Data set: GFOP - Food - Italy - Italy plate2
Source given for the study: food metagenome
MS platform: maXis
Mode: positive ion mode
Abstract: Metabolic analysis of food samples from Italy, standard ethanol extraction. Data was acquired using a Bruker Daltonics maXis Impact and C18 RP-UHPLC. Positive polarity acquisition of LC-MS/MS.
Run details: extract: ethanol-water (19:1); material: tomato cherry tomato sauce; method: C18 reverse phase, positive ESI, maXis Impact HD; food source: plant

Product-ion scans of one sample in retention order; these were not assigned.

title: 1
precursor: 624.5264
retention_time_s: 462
mz: [622.029, 540.007, 477.988, 558.016]
ab: [100, 13, 5, 4]

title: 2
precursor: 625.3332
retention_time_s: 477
mz: [622.029, 623.032, 540.005, 477.989, 558.017, 475.993]
ab: [100, 25, 12, 5, 4, 3]

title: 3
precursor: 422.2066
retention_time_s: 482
mz: [365.194, 281.136, 129.017, 185.081, 366.193, 309.132, 369.155, 327.133, 139.000, 207.060, 383.194, 157.012]
ab: [100, 52, 31, 19, 13, 11, 10, 8, 7, 7, 6, 5]

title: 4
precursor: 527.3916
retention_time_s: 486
mz: [527.392, 525.354]
ab: [100, 5]

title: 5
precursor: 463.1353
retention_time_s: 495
mz: [299.061, 225.043, 223.063, 300.061, 226.043, 281.050, 224.064, 301.060, 355.071, 285.010, 283.030, 297.080, 227.038, 207.033]
ab: [100, 75, 61, 27, 15, 15, 14, 13, 13, 12, 7, 7, 7, 6]

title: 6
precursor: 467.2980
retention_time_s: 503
mz: [467.298, 241.216, 227.088, 242.219, 228.092, 267.118, 183.174, 245.142, 71.086, 95.086]
ab: [100, 44, 39, 9, 7, 4, 4, 2, 2, 2]

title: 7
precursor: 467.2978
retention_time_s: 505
mz: [467.298, 241.215, 227.088, 242.220, 228.093, 267.120, 183.173, 245.136]
ab: [100, 54, 49, 10, 7, 5, 4, 3]

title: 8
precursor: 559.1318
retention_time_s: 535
mz: [559.132, 357.067, 301.059, 225.060, 223.064, 299.065, 300.064, 287.011, 355.067, 356.070, 302.063, 224.062, 226.047]
ab: [100, 7, 6, 5, 4, 4, 3, 3, 3, 3, 2, 2, 2]

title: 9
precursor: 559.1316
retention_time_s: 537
mz: [559.132, 223.064, 301.059, 358.066, 225.058, 357.068, 287.006, 224.064, 285.011, 299.067, 226.042, 300.062, 286.007, 355.074]
ab: [100, 6, 5, 4, 4, 4, 3, 3, 3, 3, 2, 2, 2, 2]

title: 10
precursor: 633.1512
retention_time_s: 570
mz: [633.152, 357.067, 356.078, 355.065, 225.058, 361.029, 300.060, 223.063, 299.066, 358.068, 301.057, 224.064, 285.012, 360.033]
ab: [100, 11, 7, 5, 4, 4, 4, 4, 3, 3, 3, 3, 3, 2]

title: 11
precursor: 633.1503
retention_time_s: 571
mz: [633.152, 357.068, 299.062, 225.057, 285.009, 356.069, 223.063, 355.069, 301.060, 224.062, 287.011, 300.059, 286.011, 358.068]
ab: [100, 14, 5, 5, 5, 5, 5, 4, 4, 4, 3, 3, 2, 2]

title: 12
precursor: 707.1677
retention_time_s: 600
mz: [707.167, 357.072, 223.063, 355.069, 299.057]
ab: [100, 5, 4, 4, 3]

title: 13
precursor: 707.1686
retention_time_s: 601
mz: [707.169, 355.070, 223.062, 357.066, 299.058, 285.008, 300.059, 373.099, 356.070, 431.085, 301.056, 360.025, 358.067, 225.063]
ab: [100, 5, 4, 4, 3, 2, 2, 2, 2, 2, 2, 2, 2, 2]

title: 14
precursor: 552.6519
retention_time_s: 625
mz: [550.629, 296.263, 284.812, 173.986, 297.256]
ab: [100, 10, 6, 5, 5]

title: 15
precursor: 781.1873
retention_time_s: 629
mz: [781.190, 184.073, 357.067, 355.069, 299.061, 597.487, 223.066, 358.069, 284.812, 356.065, 146.980, 721.479, 431.093, 224.067]
ab: [100, 35, 6, 5, 4, 4, 4, 3, 3, 3, 3, 3, 3, 3]

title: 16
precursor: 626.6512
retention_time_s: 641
mz: [623.034, 624.035, 541.010, 625.038, 622.030, 476.998, 478.988, 540.001, 559.022, 394.966, 415.978, 542.006, 456.995]
ab: [100, 71, 13, 13, 10, 8, 7, 6, 5, 5, 5, 4, 4]

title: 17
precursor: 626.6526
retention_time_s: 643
mz: [623.032, 624.032, 541.008, 542.010, 190.900, 625.029, 478.993, 540.003, 476.990, 559.023, 560.023, 311.936]
ab: [100, 78, 11, 10, 10, 9, 8, 7, 5, 5, 5, 4]

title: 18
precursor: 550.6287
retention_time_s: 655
mz: [550.630, 298.345, 173.991]
ab: [100, 3, 3]

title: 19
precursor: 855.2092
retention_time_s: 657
mz: [855.206, 357.070, 355.065, 356.075, 429.088, 299.064, 359.025, 301.060, 372.103, 373.100, 223.064, 285.003, 360.026, 149.044]
ab: [100, 16, 15, 12, 9, 9, 7, 6, 5, 5, 5, 5, 4, 4]

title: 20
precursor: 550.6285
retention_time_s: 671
mz: [550.628, 298.352, 548.614]
ab: [100, 3, 1]

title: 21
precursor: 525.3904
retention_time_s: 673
mz: [522.599, 525.393, 523.601, 190.903, 523.441, 298.345]
ab: [100, 52, 43, 6, 4, 4]

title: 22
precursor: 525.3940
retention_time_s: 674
mz: [522.599, 523.602, 525.391, 190.900, 270.319, 298.342]
ab: [100, 44, 26, 7, 4, 4]

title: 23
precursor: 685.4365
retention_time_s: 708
mz: [685.437]
ab: [100]

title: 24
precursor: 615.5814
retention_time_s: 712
mz: [615.580, 173.988]
ab: [100, 3]

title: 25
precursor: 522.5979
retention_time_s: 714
mz: [522.599, 173.989, 237.981]
ab: [100, 14, 5]

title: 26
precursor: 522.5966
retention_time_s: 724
mz: [522.597, 173.987, 215.998, 237.981, 195.969]
ab: [100, 11, 8, 5, 4]

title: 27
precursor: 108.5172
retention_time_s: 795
mz: [97.009, 57.936, 99.947, 101.947, 88.004, 106.015, 90.947, 87.005, 72.936, 97.952, 96.008, 59.930, 92.944, 102.955]
ab: [100, 63, 52, 42, 32, 31, 30, 20, 15, 13, 13, 13, 12, 12]

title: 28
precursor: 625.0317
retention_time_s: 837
mz: [622.029, 623.032, 540.006, 477.990, 558.017]
ab: [100, 18, 11, 4, 4]
